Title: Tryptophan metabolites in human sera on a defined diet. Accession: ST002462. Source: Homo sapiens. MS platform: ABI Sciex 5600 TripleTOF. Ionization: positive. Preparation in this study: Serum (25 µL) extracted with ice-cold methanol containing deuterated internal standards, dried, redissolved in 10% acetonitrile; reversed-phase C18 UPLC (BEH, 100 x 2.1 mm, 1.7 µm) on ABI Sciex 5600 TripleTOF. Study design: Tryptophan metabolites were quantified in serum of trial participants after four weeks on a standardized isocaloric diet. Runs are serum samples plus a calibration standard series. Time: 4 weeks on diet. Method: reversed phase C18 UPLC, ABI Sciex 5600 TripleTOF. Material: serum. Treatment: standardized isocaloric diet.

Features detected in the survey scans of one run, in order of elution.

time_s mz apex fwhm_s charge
412 138.993 2.0e2 7 -
412 253.174 2.0e2 23 -
412 225.986 1.9e2 21 -
412 209.141 1.9e2 7 -
412 215.997 1.9e2 21 -
412 101.972 1.9e2 30 -
412 104.018 1.8e2 21 -
412 299.178 1.7e2 16 -
412 140.001 1.5e2 18 -
412 196.936 1.5e2 16 -
412 191.126 1.5e2 23 -
412 138.000 1.5e2 21 -
412 207.198 1.4e2 14 -
412 207.121 1.4e2 25 -
412 156.121 1.4e2 21 -
412 87.951 1.4e2 46 -
412 91.512 1.3e2 16 -
412 125.997 1.3e2 32 -
412 311.183 1.2e2 18 -
412 155.098 1.2e2 23 -
412 116.985 1.2e2 39 -
412 96.052 1.2e2 30 -
412 257.168 1.1e2 23 -
412 144.117 1.1e2 9 -
412 239.157 1.0e2 18 -
412 218.893 9.9e1 18 -
412 138.068 7.4e1 46 -
412 123.110 7.4e1 9 -
414 267.152 6.6e2 9 -
414 227.153 3.4e2 28 -
414 141.002 2.3e2 53 -
414 249.139 1.5e2 48 -
414 193.987 1.4e2 18 -
414 102.963 9.3e1 23 -
414 158.134 8.0e1 62 -
414 351.348 7.8e1 18 -
414 74.065 7.2e1 16 -
416 251.216 3.0e2 11 -
416 131.979 2.5e2 11 -
416 145.968 2.2e2 21 -
416 97.962 2.0e2 25 -
416 147.129 1.8e2 18 -
416 157.101 1.6e2 14 -
416 186.005 1.5e2 18 -
416 275.922 1.5e2 14 -
416 255.151 1.5e2 23 -
416 221.140 1.5e2 23 -
416 135.131 1.2e2 25 -
416 131.131 1.1e2 25 -
416 113.070 1.1e2 23 -
416 158.098 1.1e2 48 -
416 137.076 1.0e2 39 -
416 146.947 1.0e2 37 -
416 235.160 9.8e1 18 -
416 112.087 9.7e1 14 -
416 189.980 8.8e1 12 -
416 171.099 8.7e1 18 -
419 84.003 2.6e2 74 -
419 258.914 2.3e2 16 -
419 213.136 2.0e2 16 -
419 125.073 1.2e2 14 -
419 262.890 1.1e2 25 -
419 197.933 8.0e1 16 -
421 190.954 3.8e2 18 -
421 353.362 3.4e2 25 -
421 229.168 2.7e2 28 -
421 144.079 2.0e2 16 -
421 237.137 1.9e2 12 -
421 110.970 1.9e2 69 -
421 193.106 1.7e2 25 -
421 305.193 1.7e2 14 -
421 358.248 1.6e2 23 -
421 185.137 1.6e2 25 -
421 178.142 1.5e2 14 -
421 246.892 1.4e2 9 -
421 211.120 1.3e2 14 -
421 113.116 1.2e2 46 -
421 99.957 1.2e2 23 -
421 118.948 1.2e2 67 -
421 211.160 1.2e2 39 -
421 239.264 1.1e2 23 -
421 240.119 1.1e2 18 -
421 124.051 1.0e2 14 -
421 127.982 9.4e1 16 -
421 131.943 8.4e1 37 -
421 151.937 7.7e1 28 -
421 96.669 7.6e1 21 -
421 184.121 7.1e1 23 -
421 81.944 6.9e1 32 -
421 175.057 6.9e1 14 -
423 149.060 3.0e2 9 -
423 118.133 9.4e1 60 -
423 107.058 8.7e1 14 -
423 74.942 7.5e1 60 -
423 68.998 7.0e1 37 -
426 141.084 1.3e2 21 -
426 355.111 8.6e1 16 -
428 235.020 3.2e2 16 -
428 153.142 1.6e2 41 -
428 241.279 1.4e2 18 -
430 391.281 8.2e2 16 1
430 199.115 4.7e2 18 -
430 223.120 4.1e2 11 -
430 386.325 3.4e2 14 -
430 128.082 1.7e2 34 -
430 163.129 1.7e2 9 -
430 225.137 1.6e2 23 -
430 221.986 1.5e2 7 -
430 143.048 1.5e2 30 -
430 223.195 1.4e2 14 -
430 162.014 1.4e2 14 -
430 303.921 1.3e2 32 -
430 217.029 1.3e2 18 -
430 113.045 1.1e2 30 -
430 123.129 1.1e2 23 -
430 103.965 9.7e1 48 -
430 85.001 9.5e1 53 -
430 196.907 7.8e1 30 -
430 171.169 7.8e1 39 -
432 80.055 4.6e2 113 -
432 253.134 1.8e2 25 -
435 352.356 7.3e2 25 -
435 141.972 6.2e2 21 -
435 132.057 6.1e2 11 -
435 335.166 5.5e2 14 -
435 100.965 4.9e2 53 -
435 167.124 4.5e2 21 -
435 99.977 4.4e2 41 -
435 369.297 4.4e2 16 -
435 156.982 3.9e2 25 -
435 219.199 3.9e2 23 -
435 211.154 3.8e2 9 -
435 84.966 3.2e2 39 -
435 117.970 3.1e2 78 -
435 193.143 3.1e2 34 -
435 146.074 3.0e2 18 -
435 383.343 3.0e2 18 -
435 220.137 2.9e2 92 -
435 295.188 2.8e2 14 -
435 90.953 2.2e2 34 -
435 234.008 2.1e2 34 -
435 218.049 2.1e2 11 -
435 247.920 2.1e2 25 -
435 161.029 2.0e2 21 -
435 107.960 2.0e2 11 -
435 371.149 2.0e2 83 -
435 265.134 2.0e2 39 -
435 196.933 1.9e2 16 -
435 160.982 1.9e2 14 -
435 181.107 1.8e2 32 -
435 125.976 1.8e2 62 -
435 126.067 1.8e2 44 -
435 172.010 1.6e2 60 -
435 252.184 1.6e2 14 -
435 193.941 1.6e2 28 -
435 223.088 1.6e2 18 -
435 136.125 1.5e2 37 -
435 113.070 1.4e2 25 -
435 209.106 1.4e2 18 -
435 182.981 1.3e2 28 -
435 101.949 1.2e2 87 -
435 212.117 1.1e2 21 -
435 110.018 1.1e2 28 -
435 115.098 1.1e2 21 -
435 148.950 1.1e2 25 -
435 184.981 1.1e2 14 -
435 87.948 1.1e2 21 -
435 201.033 1.0e2 23 -
435 82.020 8.7e1 39 -
435 170.136 8.5e1 21 -
435 111.974 7.8e1 30 -
435 102.022 7.6e1 41 -
435 84.952 7.2e1 34 -
437 189.109 3.5e2 23 -
437 191.127 2.2e2 28 -
437 203.075 2.0e2 30 -
437 221.178 1.2e2 85 -
437 187.978 8.7e1 18 -
437 218.129 8.2e1 28 -
437 177.145 7.0e1 11 -
439 275.920 1.4e2 28 -
439 241.914 9.5e1 21 -
439 207.157 8.0e1 16 -
442 253.173 9.1e2 14 -
442 153.070 3.5e2 9 -
442 334.265 2.2e2 9 -
442 341.137 2.0e2 21 -
442 219.164 1.7e2 11 -
442 163.093 1.4e2 18 -
442 299.179 1.1e2 9 -
442 225.283 1.1e2 32 -
442 121.077 7.8e1 16 -
442 141.083 7.5e1 16 -
444 269.168 6.1e2 9 -
444 303.145 3.9e2 16 -
444 199.117 2.4e2 16 -
444 111.126 2.0e2 14 -
444 135.959 1.6e2 48 -
444 261.161 1.5e2 16 -
444 115.950 1.1e2 25 -
444 163.957 1.0e2 41 -
444 184.153 1.0e2 30 -
444 199.190 9.2e1 23 -
444 188.091 7.9e1 28 -
444 158.019 7.7e1 41 -
446 135.093 9.7e2 9 -
446 109.111 9.2e2 7 -
446 143.121 9.1e2 9 -
446 111.090 7.7e2 11 -
446 335.171 7.4e2 7 1
446 155.122 6.6e2 11 -
446 230.126 4.1e2 16 -
446 139.125 4.1e2 14 -
446 95.093 4.0e2 9 -
446 139.089 3.9e2 16 -
446 53.016 3.5e2 23 -
446 81.076 3.3e2 14 -
446 91.061 2.9e2 55 -
446 93.078 2.8e2 9 -
446 105.079 2.8e2 11 -
446 140.083 2.0e2 64 -
446 351.198 1.8e2 28 -
446 405.258 1.7e2 11 -
446 281.168 1.5e2 25 -
446 302.179 1.3e2 32 -
446 351.348 8.9e1 32 -
446 223.121 7.7e1 21 -
449 167.090 4.1e2 18 -
449 165.109 2.6e2 14 -
449 254.171 2.1e2 16 -
449 149.076 2.0e2 16 -
449 191.956 1.7e2 28 -
449 119.968 1.4e2 14 -
449 132.114 1.1e2 21 -
451 83.055 8.1e2 11 -
451 277.135 7.6e2 11 -
451 237.137 4.5e2 11 -
451 291.090 4.3e2 11 -
451 179.126 4.2e2 9 -
451 305.192 1.0e2 18 -
451 202.129 7.0e1 25 -
453 158.097 1.3e2 11 -
453 53.847 9.5e1 78 -
455 208.154 6.7e2 11 -
455 435.312 6.6e2 21 -
455 301.182 3.7e2 23 -
455 169.139 3.6e2 11 -
455 151.053 3.0e2 7 -
455 413.323 2.4e2 21 -
455 430.358 1.9e2 11 -
455 367.344 1.3e2 34 -
455 355.156 1.1e2 23 -
458 300.181 8.9e2 32 -
458 186.169 5.5e2 14 -
458 265.136 4.3e2 11 -
458 133.114 2.0e2 14 -
458 102.963 1.6e2 16 -
458 206.109 1.1e2 18 -
458 178.142 7.9e1 14 -
458 166.104 7.6e1 14 -
460 151.091 8.7e2 9 -
460 95.093 6.8e2 9 -
460 141.105 6.6e2 9 -
460 269.169 5.1e2 25 -
460 156.079 4.3e2 9 -
460 241.171 3.3e2 9 -
460 245.143 3.2e2 12 -
460 293.174 3.0e2 14 -
460 257.167 2.7e2 28 -
460 235.162 1.2e2 32 -
462 195.121 9.6e2 12 -
462 109.110 3.7e2 9 -
462 268.000 1.5e2 9 -
462 269.104 1.3e2 16 -
465 132.975 8.1e1 44 -
467 183.098 2.5e2 23 -
467 223.157 2.3e2 41 -
467 127.051 2.2e2 23 -
467 305.191 1.9e2 14 -
467 163.129 1.6e2 30 -
467 200.097 1.1e2 37 -
467 291.155 1.1e2 14 -
467 219.160 7.3e1 21 -
467 111.974 7.0e1 16 -
469 361.265 5.6e2 25 -
469 335.166 4.1e2 18 1
469 69.999 2.9e2 32 -
469 239.155 2.8e2 16 -
469 339.279 2.8e2 11 -
469 56.968 2.1e2 28 -
469 241.280 2.0e2 28 -
469 70.996 1.5e2 18 -
469 155.095 1.2e2 32 -
469 167.089 1.0e2 23 -
469 101.949 9.4e1 39 -
469 79.005 7.8e1 18 -
474 391.335 5.6e2 14 -
474 121.112 3.8e2 9 -
474 479.345 3.5e2 14 -
474 313.186 3.5e2 14 -
474 279.152 2.4e2 18 -
474 97.962 2.2e2 25 -
474 223.122 1.9e2 23 -
474 120.093 1.6e2 16 -
474 268.137 1.3e2 23 -
474 161.113 1.2e2 16 -
474 144.117 1.1e2 64 -
474 209.141 1.1e2 46 -
474 138.001 8.7e1 18 -
474 135.093 7.6e1 25 -
481 137.110 3.1e2 14 -
481 211.156 2.9e2 9 -
481 132.078 1.5e2 23 -
481 135.057 8.9e1 44 -
481 118.948 8.0e1 9 -
485 195.121 7.1e2 11 -
485 405.297 7.0e2 16 -
485 272.068 1.8e2 21 -
485 171.167 1.8e2 16 -
485 355.151 1.7e2 14 -
485 207.124 1.2e2 32 -
485 219.125 1.1e2 7 -
485 226.167 1.1e2 14 -
485 149.073 9.4e1 18 -
488 191.091 8.2e2 7 -
488 209.104 3.9e2 14 -
488 151.937 9.5e1 14 -
488 249.141 7.9e1 32 -
492 283.186 4.1e2 14 -
492 312.256 2.9e2 21 -
492 139.089 2.3e2 9 -
492 223.118 1.6e2 14 -
492 303.920 1.2e2 46 -
492 393.347 1.2e2 44 -
492 285.203 9.8e1 21 -
495 152.122 8.8e2 7 -
495 177.109 7.6e2 7 -
495 151.090 4.3e2 16 -
495 222.172 4.1e2 9 -
495 235.196 3.8e2 11 -
495 181.141 3.4e2 9 -
495 239.117 2.9e2 23 -
495 209.140 2.7e2 21 -
495 107.094 2.6e2 9 -
495 275.921 2.6e2 21 -
495 169.103 2.6e2 12 -
495 371.149 1.9e2 18 -
495 235.122 1.8e2 16 -
495 327.118 1.8e2 14 -
495 298.085 1.8e2 18 -
495 225.984 1.8e2 32 -
495 196.119 1.7e2 18 -
495 123.092 1.7e2 14 -
495 243.913 1.7e2 28 -
495 101.973 1.6e2 48 -
495 135.130 1.6e2 12 -
495 133.113 1.6e2 14 -
495 279.192 1.5e2 16 -
495 270.312 1.5e2 53 -
495 155.019 1.3e2 30 -
495 351.347 1.3e2 14 -
495 153.142 1.1e2 23 -
495 79.060 1.1e2 25 -
495 236.153 1.1e2 16 -
495 253.209 1.1e2 37 -
495 123.127 1.1e2 16 -
495 154.983 9.6e1 44 -
495 239.264 7.5e1 64 -
497 358.152 5.4e2 14 -
497 208.967 4.3e2 18 -
497 190.954 3.2e2 18 -
497 179.126 2.3e2 16 -
497 183.123 2.2e2 16 -
497 129.081 1.8e2 21 -
497 163.091 1.2e2 16 -
497 184.905 1.2e2 32 -
497 262.888 1.2e2 80 -
497 131.963 8.1e1 25 -
499 124.976 9.7e2 21 -
499 186.079 8.9e2 23 1
499 126.976 6.7e2 21 -
499 213.134 5.6e2 11 -
499 217.130 5.5e2 83 -
499 295.188 4.9e2 14 -
499 427.345 4.0e2 16 -
499 173.097 4.0e2 21 -
499 185.137 3.6e2 9 -
499 155.121 3.3e2 16 -
499 142.980 3.1e2 16 -
499 313.182 3.1e2 9 -
499 153.107 3.1e2 14 -
499 237.139 3.1e2 23 -
499 287.119 2.7e2 12 -
499 172.995 2.5e2 12 -
499 223.157 2.4e2 18 -
499 194.139 2.4e2 14 -
499 279.127 2.3e2 80 -
499 465.504 2.3e2 18 -
499 131.980 2.3e2 14 -
499 258.917 2.2e2 34 -
